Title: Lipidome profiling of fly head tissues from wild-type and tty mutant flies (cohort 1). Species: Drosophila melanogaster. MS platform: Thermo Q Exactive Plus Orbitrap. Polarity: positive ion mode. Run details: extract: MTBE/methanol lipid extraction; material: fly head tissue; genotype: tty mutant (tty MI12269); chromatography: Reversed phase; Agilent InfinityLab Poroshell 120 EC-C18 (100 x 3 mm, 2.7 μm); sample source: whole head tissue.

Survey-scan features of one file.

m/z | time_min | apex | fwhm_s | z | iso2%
794.723 | 16.00 | 2.5e8 | 10 | 1 | 16
878.817 | 16.00 | 2.4e7 | 12 | 1 | 22
523.472 | 16.00 | 7.3e5 | 12 | - | -
463.346 | 16.00 | 6.9e5 | 192 | - | -
799.678 | 16.00 | 1.2e6 | 11 | - | -
896.771 | 16.00 | 7.6e5 | 10 | 1 | 37
549.488 | 16.01 | 1.8e6 | 13 | - | -
880.718 | 16.01 | 1.2e6 | 9 | 1 | -
904.832 | 16.06 | 2.0e7 | 14 | 1 | -
823.747 | 16.06 | 8.5e6 | 11 | 1 | -
820.739 | 16.06 | 2.6e8 | 13 | 1 | -
784.730 | 16.06 | 7.6e5 | 13 | - | -
890.817 | 16.07 | 1.2e7 | 14 | 1 | -
825.693 | 16.07 | 1.0e6 | 13 | 1 | -
782.724 | 16.10 | 4.5e6 | 13 | 1 | -
858.754 | 16.11 | 2.8e6 | 17 | - | -
846.754 | 16.13 | 1.5e8 | 11 | 1 | -
859.757 | 16.13 | 1.8e6 | 17 | - | -
930.848 | 16.16 | 7.9e6 | 11 | 1 | -
808.739 | 16.17 | 4.7e7 | 11 | 1 | -
916.832 | 16.17 | 5.6e6 | 11 | 1 | -
811.748 | 16.17 | 1.6e6 | 11 | - | -
810.746 | 16.19 | 8.2e6 | 10 | - | -
834.754 | 16.20 | 4.6e7 | 9 | 1 | -
872.770 | 16.20 | 4.2e7 | 9 | 1 | -
942.848 | 16.20 | 1.4e6 | 9 | 1 | -
956.864 | 16.21 | 1.8e6 | 8 | 1 | 30
851.708 | 16.21 | 7.6e5 | 9 | 1 | -
898.786 | 16.22 | 3.6e6 | 8 | - | -
379.336 | 16.22 | 7.1e5 | 9 | 1 | -
860.770 | 16.23 | 1.5e7 | 8 | 1 | -
797.743 | 16.23 | 8.1e6 | 9 | 1 | 6
899.789 | 16.25 | 2.0e6 | 8 | - | -
881.836 | 16.25 | 1.0e6 | 9 | 1 | -
867.821 | 16.25 | 9.2e5 | 8 | - | -
829.798 | 16.25 | 4.5e6 | 9 | 1 | -
822.755 | 16.28 | 2.5e8 | 11 | 1 | 17
906.848 | 16.28 | 2.5e7 | 12 | 1 | 21
892.832 | 16.28 | 1.6e7 | 12 | 1 | 21
827.710 | 16.28 | 1.4e6 | 10 | 1 | 18
550.491 | 16.32 | 7.8e5 | 8 | - | -
575.503 | 16.33 | 7.4e5 | 15 | - | -
848.770 | 16.34 | 2.4e8 | 12 | 1 | -
932.864 | 16.34 | 1.9e7 | 12 | 1 | -
918.848 | 16.34 | 1.2e7 | 12 | 1 | -
853.725 | 16.34 | 1.2e6 | 15 | 1 | -
909.858 | 16.34 | 1.1e6 | 12 | 1 | -
810.756 | 16.38 | 2.4e6 | 12 | 1 | -
874.785 | 16.43 | 8.9e7 | 11 | 1 | -
836.770 | 16.43 | 4.2e7 | 11 | 1 | 18
958.880 | 16.43 | 4.3e6 | 11 | 1 | -
944.864 | 16.43 | 3.4e6 | 11 | 1 | -
886.786 | 16.43 | 1.3e6 | 19 | 1 | -
839.780 | 16.50 | 1.5e6 | 12 | - | -
565.911 | 16.50 | 7.0e5 | 353 | - | -
862.785 | 16.51 | 3.0e7 | 11 | 1 | -
900.801 | 16.51 | 8.6e6 | 10 | 1 | -
367.336 | 16.53 | 3.5e6 | 9 | - | -
888.801 | 16.56 | 4.4e6 | 17 | 1 | -
368.339 | 16.56 | 9.3e5 | 8 | - | -
825.774 | 16.57 | 5.0e6 | 9 | 1 | 7
855.741 | 16.57 | 1.4e6 | 14 | 1 | 19
664.603 | 16.57 | 7.1e5 | 11 | - | -
850.786 | 16.60 | 1.6e8 | 12 | - | -
852.792 | 16.60 | 3.0e7 | 11 | 1 | -
920.864 | 16.60 | 9.2e6 | 12 | - | -
851.789 | 16.63 | 9.1e7 | 12 | - | -
934.880 | 16.63 | 1.2e7 | 11 | 1 | 24
921.867 | 16.63 | 6.1e6 | 12 | 1 | 7
854.798 | 16.63 | 1.0e6 | 11 | 1 | -
577.519 | 16.64 | 1.5e6 | 13 | 1 | -
946.880 | 16.65 | 6.8e6 | 12 | - | -
961.899 | 16.66 | 5.9e6 | 12 | 1 | 9
676.603 | 16.67 | 1.4e6 | 13 | 1 | 11
876.801 | 16.69 | 1.5e8 | 12 | 1 | 20
960.895 | 16.69 | 8.5e6 | 11 | - | -
947.883 | 16.69 | 4.4e6 | 12 | - | -
462.343 | 16.72 | 2.6e6 | 195 | - | -
948.892 | 16.72 | 2.3e6 | 14 | 1 | 23
902.817 | 16.73 | 1.1e7 | 12 | 1 | -
866.808 | 16.73 | 5.7e6 | 12 | - | -
881.756 | 16.73 | 1.4e6 | 16 | 1 | -
839.790 | 16.73 | 1.0e6 | 12 | - | -
867.811 | 16.77 | 1.1e6 | 12 | - | -
864.802 | 16.77 | 2.8e7 | 12 | 1 | -
449.330 | 16.80 | 7.2e5 | 354 | - | -
890.817 | 16.83 | 8.3e6 | 12 | 1 | -
834.791 | 16.84 | 1.1e6 | 10 | 1 | 14
916.833 | 16.86 | 7.6e5 | 19 | - | -
666.619 | 16.91 | 5.2e6 | 10 | 1 | 15
367.336 | 16.92 | 2.4e7 | 10 | 1 | 4
649.592 | 16.92 | 2.6e6 | 11 | 1 | 14
853.806 | 16.92 | 2.0e6 | 10 | 1 | 8
860.807 | 16.92 | 9.1e5 | 12 | 1 | 18
448.327 | 16.93 | 2.6e6 | 434 | - | -
962.911 | 16.95 | 1.5e6 | 11 | - | -
680.624 | 16.96 | 1.3e6 | 8 | 1 | -
878.817 | 16.96 | 3.5e7 | 11 | 1 | 19
661.592 | 16.97 | 2.1e6 | 11 | 1 | -
381.343 | 16.97 | 1.3e6 | 10 | 1 | -
